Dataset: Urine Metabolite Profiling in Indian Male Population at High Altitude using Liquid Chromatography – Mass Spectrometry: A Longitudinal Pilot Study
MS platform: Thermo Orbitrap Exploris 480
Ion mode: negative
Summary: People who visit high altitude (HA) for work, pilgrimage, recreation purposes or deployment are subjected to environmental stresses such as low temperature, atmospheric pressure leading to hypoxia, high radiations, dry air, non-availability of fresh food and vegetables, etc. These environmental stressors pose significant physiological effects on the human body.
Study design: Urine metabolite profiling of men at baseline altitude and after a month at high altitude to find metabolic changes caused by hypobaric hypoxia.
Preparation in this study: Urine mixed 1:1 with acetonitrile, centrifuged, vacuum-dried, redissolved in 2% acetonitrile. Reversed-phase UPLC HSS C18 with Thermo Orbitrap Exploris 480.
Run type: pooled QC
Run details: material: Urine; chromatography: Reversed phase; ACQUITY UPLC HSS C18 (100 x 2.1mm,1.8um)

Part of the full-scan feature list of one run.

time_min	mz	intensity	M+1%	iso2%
7.68	311.197	9.4e6	-	-
7.68	365.142	8.9e6	18	-
7.68	387.165	8.1e6	-	-
7.68	905.489	6.6e6	-	-
7.68	755.384	6.5e6	-	-
7.68	767.384	5.8e6	37	-
7.68	275.005	5.0e6	-	-
7.68	439.196	4.9e6	-	-
7.68	355.248	4.9e6	-	-
7.70	333.191	2.1e7	19	-
7.70	285.170	1.6e7	20	-
7.70	823.411	1.1e7	61	25
7.70	358.194	9.7e6	-	-
7.70	257.175	8.6e6	-	-
7.70	391.175	7.4e6	-	-
7.70	277.020	7.2e6	-	-
7.70	349.201	7.2e6	-	-
7.70	343.212	6.8e6	27	-
7.70	319.175	5.0e6	-	-
7.70	272.132	3.5e6	-	-
7.70	346.168	3.0e6	-	-
7.70	307.118	2.7e6	-	-
7.71	827.442	1.4e7	-	-
7.71	229.144	1.4e7	11	-
7.71	297.934	1.0e7	-	-
7.71	365.196	7.8e6	28	-
7.71	347.170	7.8e6	20	-
7.71	771.415	6.4e6	-	-
7.71	299.931	6.3e6	-	-
7.71	469.243	6.2e6	-	-
7.71	499.290	5.1e6	-	-
7.71	493.243	5.0e6	-	-
7.71	381.154	4.9e6	-	-
7.71	611.378	4.7e6	34	-
7.71	759.415	4.7e6	-	-
7.71	449.193	4.3e6	-	-
7.71	803.385	3.6e6	-	-
7.71	299.149	3.3e6	-	-
7.71	393.168	2.9e6	-	-
7.71	519.316	2.9e6	-	-
7.73	446.290	1.9e7	35	-
7.73	431.137	9.9e6	18	-
7.73	367.211	8.4e6	27	-
7.73	807.415	8.1e6	45	-
7.73	467.264	5.4e6	-	-
7.73	751.389	4.5e6	-	-
7.73	483.222	3.9e6	-	-
7.73	429.167	3.8e6	-	-
7.73	785.394	3.7e6	-	-
7.73	739.389	3.4e6	-	-
7.73	295.118	3.3e6	-	-
7.73	426.194	2.9e6	-	-
7.73	251.030	2.5e6	-	-
7.75	297.170	1.3e7	14	-
7.75	273.170	1.1e7	-	-
7.75	447.222	1.1e7	21	-
7.75	369.191	9.6e6	24	-
7.75	332.153	7.9e6	19	-
7.75	314.197	5.1e6	-	-
7.75	315.090	4.1e6	-	-
7.75	765.368	3.6e6	-	-
7.75	277.144	3.0e6	-	-
7.75	395.116	2.6e6	-	-
7.76	462.975	1.0e7	-	-
7.76	464.972	9.6e6	-	-
7.76	246.074	9.0e6	-	-
7.76	289.038	5.2e6	-	-
7.76	368.153	4.6e6	-	-
7.76	433.279	4.5e6	-	-
7.76	467.227	3.2e6	-	-
7.76	497.238	2.5e6	-	-
7.76	195.138	2.4e6	-	-
7.78	253.144	1.1e7	16	-
7.78	162.023	9.0e6	-	-
7.78	367.175	8.3e6	-	-
7.78	358.168	7.6e6	-	-
7.78	369.227	7.0e6	-	-
7.78	396.184	6.9e6	-	-
7.78	211.097	6.9e6	-	-
7.78	367.157	6.8e6	22	-
7.78	626.245	5.8e6	-	-
7.78	433.243	5.7e6	24	-
7.78	421.059	4.0e6	-	-
7.78	167.107	3.5e6	-	-
7.78	340.212	3.0e6	-	-
7.78	421.258	2.5e6	-	-
7.80	299.186	8.0e6	21	-
7.80	719.330	7.7e6	-	-
7.80	375.147	5.4e6	-	-
7.80	371.243	5.4e6	-	-
7.80	351.217	3.9e6	-	-
7.80	149.097	3.5e6	-	-
7.80	230.053	2.8e6	-	-
7.80	503.248	2.7e6	-	-
7.80	311.149	2.5e6	-	-
7.82	183.139	1.8e7	-	-
7.82	407.279	1.6e7	23	-
7.82	350.069	1.2e7	15	-
7.82	453.285	1.1e7	-	-
7.82	443.256	1.0e7	-	-
7.82	251.038	8.2e6	-	-
7.82	355.212	4.0e6	-	-
7.82	379.211	2.9e6	-	-
7.82	327.217	2.9e6	-	-
7.83	445.243	1.6e7	25	-
7.83	459.222	1.6e7	-	-
7.83	395.170	1.3e7	22	-
7.83	457.189	1.1e7	-	-
7.83	493.279	7.5e6	42	-
7.83	183.102	6.8e6	-	-
7.83	380.189	4.3e6	-	-
7.83	266.035	3.8e6	-	-
7.83	411.238	2.7e6	-	-
7.85	311.186	1.8e7	16	-
7.85	427.178	1.4e7	21	-
7.85	359.170	1.2e7	21	-
7.85	193.086	9.9e6	-	-
7.85	466.251	9.0e6	-	-
7.85	325.201	5.3e6	19	-
7.85	313.201	4.2e6	-	-
7.85	501.224	4.1e6	-	-
7.85	265.144	3.4e6	-	-
7.85	395.243	3.3e6	-	-
7.87	241.144	1.6e7	16	-
7.87	309.170	7.5e6	24	-
7.87	300.181	7.4e6	-	-
7.87	197.154	5.5e6	-	-
7.87	531.280	4.6e6	22	-
7.87	457.243	4.0e6	-	-
7.87	265.107	3.9e6	-	-
7.87	397.258	3.6e6	-	-
7.87	144.066	3.3e6	-	-
7.88	335.186	6.1e6	-	-
7.88	364.179	5.4e6	-	-
7.88	228.160	4.6e6	-	-
7.88	337.201	4.3e6	-	-
7.88	157.050	3.4e6	-	-
7.90	252.160	1.7e7	-	-
7.90	495.259	1.5e7	28	-
7.90	441.212	1.3e7	24	-
7.90	469.225	1.2e7	31	62
7.90	453.212	1.0e7	28	-
7.90	302.142	9.8e6	31	-
7.90	347.170	8.3e6	-	-
7.90	448.306	3.6e6	-	-
7.90	323.186	3.4e6	-	-
7.90	211.133	3.3e6	-	-
7.90	212.082	2.9e6	-	-
7.90	348.126	2.8e6	-	-
7.92	791.420	1.8e7	57	-
7.92	243.159	1.8e7	14	-
7.92	431.183	1.3e7	21	27
7.92	237.033	7.5e6	-	-
7.92	209.154	6.8e6	-	-
7.92	259.191	6.1e6	-	-
7.92	376.179	5.3e6	-	-
7.92	492.288	4.9e6	-	-
7.92	767.420	4.4e6	-	-
7.92	767.384	2.7e6	-	-
7.92	381.227	2.6e6	-	-
7.93	271.154	1.6e7	14	-
7.93	177.055	8.6e6	-	-
7.93	755.420	4.0e6	55	-
7.93	743.420	3.6e6	39	-
7.93	381.191	3.3e6	-	-
7.95	254.175	1.9e7	-	-
7.95	327.126	7.3e6	19	-
7.95	439.269	3.4e6	-	-
7.95	809.431	3.2e6	-	-
7.95	459.259	3.1e6	28	-
7.95	279.159	3.0e6	-	-
7.95	380.116	3.0e6	-	-
7.95	361.186	3.0e6	-	-
7.95	453.165	2.5e6	-	-
7.97	485.238	6.8e6	22	-
7.97	295.154	4.6e6	-	-
7.97	393.227	3.4e6	-	-
7.97	103.040	3.3e6	-	-
7.97	924.476	2.5e6	55	-
7.97	368.207	2.5e6	-	-
7.98	285.206	5.8e6	-	-
7.98	383.206	5.4e6	32	-
7.98	385.186	4.3e6	-	-
7.98	151.061	4.2e6	-	-
8.00	473.274	9.6e6	25	-
8.00	550.244	4.6e6	25	-
8.00	358.168	4.3e6	-	-
8.00	451.105	2.5e6	-	-
8.02	263.059	1.8e7	11	-
8.02	373.222	1.5e7	21	-
8.02	373.186	8.9e6	24	-
8.02	414.150	6.4e6	-	-
8.02	447.259	5.6e6	19	-
8.02	608.234	4.6e6	-	-
8.02	346.111	3.3e6	-	-
8.02	746.338	2.8e6	-	-
8.03	313.165	3.3e6	-	-
8.03	239.165	3.3e6	-	-
8.03	377.105	2.7e6	-	-
8.05	293.175	1.6e7	17	-
8.05	183.139	6.0e6	-	-
8.05	385.131	3.2e6	-	-
8.05	423.274	3.0e6	31	-
8.07	255.159	1.4e7	18	-
8.07	341.196	6.8e6	-	-
8.07	313.147	6.7e6	22	-
8.08	437.053	9.5e6	20	-
8.08	409.186	7.1e6	29	-
8.08	465.248	5.1e6	31	-
8.08	350.196	4.0e6	-	-
8.08	232.059	2.9e6	34	-
8.10	385.222	9.7e6	23	-
8.10	326.196	4.1e6	15	-
8.10	311.222	3.6e6	-	-
8.10	326.142	2.8e6	-	-
8.12	257.175	1.9e7	16	-
8.12	223.133	1.5e7	13	-
8.12	333.206	1.4e7	18	-
8.12	433.199	7.4e6	20	34
8.12	399.201	6.9e6	20	-
8.12	327.180	6.4e6	-	-
8.12	343.212	5.0e6	17	-
8.12	665.353	3.9e6	-	-
8.12	795.452	3.4e6	-	-
8.12	441.285	3.0e6	22	-
8.12	493.279	2.8e6	-	-
8.12	429.961	2.7e6	-	-
8.12	325.081	2.5e6	-	-
8.13	591.352	6.1e6	-	-
8.13	283.191	4.2e6	-	-
8.13	209.118	3.0e6	-	-
8.13	254.175	2.8e6	-	-
8.15	323.022	8.1e6	14	-
8.15	273.170	8.1e6	-	-
8.15	159.066	5.9e6	-	-
8.15	247.133	3.0e6	-	-
8.17	503.285	2.5e6	39	-
8.19	361.222	1.9e7	21	-
8.19	128.035	1.7e7	-	-
8.19	269.175	4.2e6	17	-
8.19	382.132	3.4e6	-	-
8.19	341.142	2.9e6	-	-
8.19	224.563	2.7e6	-	-
8.20	162.023	1.9e7	6	-
8.20	210.077	6.5e6	-	-
8.22	416.166	4.7e6	21	35
8.24	399.238	3.7e6	24	-
8.24	281.175	3.6e6	-	-
8.24	425.290	2.7e6	29	-
8.25	236.025	6.5e6	-	-
8.27	119.035	1.5e7	-	-
8.27	201.801	7.1e6	-	-
8.27	387.238	4.3e6	27	-
8.29	384.184	7.8e6	14	-
8.30	271.191	2.6e6	-	-
8.32	739.354	5.8e6	38	-
8.32	352.212	4.5e6	23	-
8.32	427.132	4.2e6	26	39
8.32	437.160	2.7e6	23	-
8.34	224.061	1.1e7	-	-
8.34	313.238	1.0e7	16	-
8.34	375.238	8.9e6	19	4
8.34	293.179	2.9e6	16	-
8.34	349.214	2.8e6	-	-
8.35	229.035	3.1e6	-	-
8.35	311.186	2.6e6	-	-
8.37	199.097	7.0e6	-	-
8.37	283.191	3.6e6	20	-
8.39	159.066	6.3e6	-	-
8.40	313.111	1.9e7	14	5
8.42	410.200	7.7e6	-	-
8.42	461.238	5.2e6	23	-
8.42	483.214	2.8e6	44	29
8.44	447.238	1.3e7	27	6
8.45	327.163	3.2e6	15	-
8.48	119.035	1.5e7	-	-
8.48	282.207	4.1e6	-	-
8.48	185.081	3.9e6	-	-
8.48	430.295	2.6e6	-	-
8.50	134.061	7.7e6	-	-
8.53	151.061	4.0e6	-	-
8.55	168.989	5.9e6	-	-
8.55	389.253	4.2e6	27	-
8.57	238.077	4.0e6	-	-
8.58	119.035	1.6e7	-	-
8.58	401.126	1.3e7	18	5
8.58	507.212	6.5e6	30	30
8.58	517.240	4.5e6	24	-
8.58	1230.813	3.8e6	80	33
8.60	899.514	1.8e7	57	20
8.60	187.097	1.4e7	14	-
8.60	199.097	7.1e6	-	-
8.60	921.497	3.4e6	55	-
8.63	471.241	1.0e7	25	6
8.63	173.081	6.5e6	-	-
8.63	117.019	3.1e6	-	-
8.65	134.061	7.6e6	-	-
8.65	151.061	4.7e6	-	-
8.65	112.052	4.5e6	-	-
8.68	158.846	4.3e6	-	-
8.68	158.082	2.6e6	-	-
8.70	185.081	3.8e6	-	-
8.70	194.045	2.8e6	-	-
8.71	126.031	5.6e6	-	-
8.73	187.097	1.3e7	-	-
8.75	119.035	1.8e7	-	-
8.75	201.801	7.2e6	-	-
8.75	151.061	4.4e6	-	-
8.75	129.019	3.7e6	-	-
8.76	512.267	1.4e7	30	6
8.76	159.066	6.0e6	-	-
8.76	133.050	3.4e6	-	-
8.76	168.030	2.7e6	-	-
8.78	126.031	5.4e6	-	-
8.83	164.836	1.9e7	-	-
8.83	119.035	1.7e7	-	-
8.83	187.097	1.4e7	-	-
8.84	161.045	2.8e6	-	-
8.86	128.035	1.8e7	-	-
8.86	185.081	4.0e6	13	-
8.88	168.989	5.3e6	-	-
8.91	187.097	1.4e7	-	-
8.91	311.168	5.5e6	-	-
8.91	129.019	3.9e6	-	-
8.92	201.801	8.8e6	-	-
8.92	134.061	8.1e6	-	-
8.92	126.031	5.4e6	-	-
8.92	151.061	5.1e6	9	-
8.94	828.565	6.4e6	-	-
8.94	173.081	5.4e6	-	-
8.94	325.183	3.5e6	-	-
8.96	201.113	7.9e6	-	-
8.97	134.061	8.0e6	-	-
9.09	201.801	1.1e7	-	-
9.09	134.894	2.6e6	-	-
9.10	134.061	8.0e6	-	-
9.10	159.066	5.1e6	-	-
9.10	819.530	4.6e6	-	-
9.10	852.574	3.1e6	-	-
9.12	250.144	6.1e6	15	-
9.12	151.061	4.7e6	-	-
9.12	133.050	2.9e6	-	-
9.13	187.097	1.2e7	-	-
9.13	197.081	3.5e6	-	-
9.13	160.061	2.6e6	-	-
9.15	161.045	2.9e6	-	-
9.17	173.081	5.1e6	-	-
9.17	153.868	3.1e6	-	-
9.18	134.894	3.7e6	-	-
9.20	818.526	9.1e6	-	-
9.20	168.989	6.4e6	-	-
9.22	126.031	4.9e6	-	-
9.23	134.061	7.1e6	-	-
9.23	159.066	5.1e6	-	-
9.25	144.066	3.1e6	-	-
9.28	255.821	2.8e6	-	-
9.28	263.103	2.8e6	-	-
9.30	159.066	5.2e6	-	-
9.30	185.081	3.6e6	-	-
9.30	129.019	3.4e6	-	-
9.30	151.007	3.4e6	-	-
9.30	257.818	2.9e6	-	-
9.31	187.097	1.2e7	-	-
9.31	198.808	4.0e6	-	-
9.33	134.894	1.2e7	-	-
9.33	151.061	4.0e6	-	-
9.33	161.045	2.7e6	-	-
9.34	119.035	1.5e7	-	-
9.36	153.869	9.2e6	-	-
9.36	193.815	6.6e6	-	-
9.36	194.045	2.7e6	13	-
9.38	181.837	3.7e6	-	-
9.38	197.081	3.1e6	-	-
9.39	155.865	6.5e6	-	-
9.39	179.840	4.1e6	-	-
9.41	201.801	1.4e7	-	-
9.41	168.989	9.2e6	-	-
9.43	126.031	4.9e6	-	-
9.43	151.061	3.5e6	7	-
9.44	155.865	9.2e6	-	-
9.46	153.868	1.3e7	-	-
9.51	179.054	1.1e7	9	-
9.51	136.891	8.6e6	-	-
9.51	159.066	4.9e6	-	-
9.51	874.488	2.7e6	-	-
9.54	161.045	2.6e6	-	-
9.56	100.934	8.3e6	-	-
9.56	134.061	6.1e6	-	-
9.57	116.928	4.9e6	-	-
9.59	187.097	8.4e6	-	-
9.59	115.921	3.3e6	-	-
9.62	128.035	1.5e7	-	-
9.62	134.061	6.5e6	-	-
9.64	119.035	1.2e7	-	-
9.64	406.052	5.5e6	-	-
9.65	174.839	3.2e6	-	-
9.65	135.030	2.7e6	-	-
9.67	155.865	1.6e7	-	-
9.67	172.842	3.4e6	-	-
9.67	197.811	2.4e6	-	-
